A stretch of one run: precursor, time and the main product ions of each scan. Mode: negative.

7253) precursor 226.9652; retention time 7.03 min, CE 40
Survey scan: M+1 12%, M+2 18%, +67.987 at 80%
big peaks (above 25% of base peak): [130.9825, 158.9775, 218.1700]
mid-size peaks (5-25%): [70.9974, 86.9925, 92.9949, 102.9876, 114.9876, 131.9839, 140.9947, 142.9915, 162.9979, 178.9916, 187.0001, 206.9870, 207.0067]
small peaks (below 5%): [166.9935]

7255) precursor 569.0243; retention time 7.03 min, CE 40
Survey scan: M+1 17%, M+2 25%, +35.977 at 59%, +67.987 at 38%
big peaks (above 25% of base peak): [92.9273, 110.9744, 220.9173, 314.9868, 364.9841, 384.9905, 400.9798, 402.9980, 404.9966, 424.9997, 428.9831, 448.9961, 468.9940, 488.9933, 508.9904, 529.0032, 549.0071, 562.1033]

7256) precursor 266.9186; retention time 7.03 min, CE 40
big peaks (above 25% of base peak): [115.9193, 130.9428, 216.9878, 223.1123, 246.9997]
mid-size peaks (5-25%): [100.9317, 116.9939, 119.0482, 136.0149, 140.9939, 145.0635, 178.9903, 181.0050, 182.9869, 198.9977, 206.9850, 218.9848, 226.9926]

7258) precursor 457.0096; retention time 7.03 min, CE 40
big peaks (above 25% of base peak): [218.1479, 218.1751, 326.9882, 376.9808, 396.9918, 416.9765, 436.9842, 457.0029]
mid-size peaks (5-25%): [78.9576, 290.9883, 302.9854, 308.9960, 336.9927, 340.9851, 352.9854, 356.9950, 368.9819, 388.9833]

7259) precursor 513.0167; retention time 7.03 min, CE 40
big peaks (above 25% of base peak): [78.9580, 152.9942, 221.0144, 267.2323, 268.2360, 346.9394, 452.9912, 492.9979, 494.9748]
mid-size peaks (5-25%): [104.9526, 221.0405, 253.2165, 286.9738, 315.2553, 364.9859, 392.9894, 432.9933, 472.9910]

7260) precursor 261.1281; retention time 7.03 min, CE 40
big peaks (above 25% of base peak): [90.9322, 115.9194, 146.9223, 157.0646, 240.9881, 261.1276]
mid-size peaks (5-25%): [99.9244, 100.9319, 129.0695, 130.9425, 154.9914, 192.9276, 194.0813, 200.9954, 220.9820, 221.0020, 248.9011]
small peaks (below 5%): [144.9897]

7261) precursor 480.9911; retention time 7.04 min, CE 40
big peaks (above 25% of base peak): [253.2175, 283.2274, 440.9880, 460.9878, 480.9964]
mid-size peaks (5-25%): [78.9578, 152.9946, 216.9884, 224.8341, 224.8569, 272.9966, 284.2311, 296.9977, 314.9864, 352.9856, 390.9830, 400.9839, 420.9904]

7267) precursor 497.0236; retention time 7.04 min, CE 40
big peaks (above 25% of base peak): [152.9939, 264.9885, 268.2368, 269.2122, 312.9903, 350.9878, 352.9840, 376.9849, 388.9824, 396.9879, 416.9845, 436.9912, 456.9922, 476.9993]
mid-size peaks (5-25%): [112.9836, 261.9122, 302.9889, 368.9821]

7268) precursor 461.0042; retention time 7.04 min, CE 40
big peaks (above 25% of base peak): [218.2686, 400.9878, 420.9974, 440.9942]
mid-size peaks (5-25%): [68.9943, 92.9946, 130.9436, 174.1304, 264.9896, 276.9898, 292.9888, 312.9894, 314.9862, 324.9931, 350.9844, 352.9845, 360.9948, 380.9802]

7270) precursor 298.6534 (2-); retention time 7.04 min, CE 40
big peaks (above 25% of base peak): [78.9577, 79.9561, 98.9546, 152.9947, 218.9584, 218.9858, 267.2329, 278.9833]
mid-size peaks (5-25%): [92.9942, 94.9241, 176.0709, 179.9346, 210.9973, 232.9846, 238.9928, 258.9995, 268.2350, 282.9951]

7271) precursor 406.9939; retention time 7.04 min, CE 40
big peaks (above 25% of base peak): [78.9577, 152.9945, 326.9833, 346.9881, 366.9783, 386.9957, 406.9949]
mid-size peaks (5-25%): [96.9591, 171.1373, 174.8775, 252.9890, 290.9857, 318.9820, 337.9801, 338.9870, 339.1632, 340.9826, 358.9933]

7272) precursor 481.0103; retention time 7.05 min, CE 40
big peaks (above 25% of base peak): [253.2178, 283.2270, 400.9904, 420.9947, 440.9854, 460.9932]
mid-size peaks (5-25%): [78.9577, 78.9819, 224.8344, 252.9883, 276.9863, 284.2313, 290.9866, 314.9868, 352.9842, 364.9879, 380.9841, 392.9787]

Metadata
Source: Edwardsiella tarda
Instrument: Agilent 6470A
Strain: ATCC 15947
Material: Bacterial cells
Medium: M9 minimal medium
Treatment: control (no arginine)
Time: 5 h
Run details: sample source: Wild-type
Project: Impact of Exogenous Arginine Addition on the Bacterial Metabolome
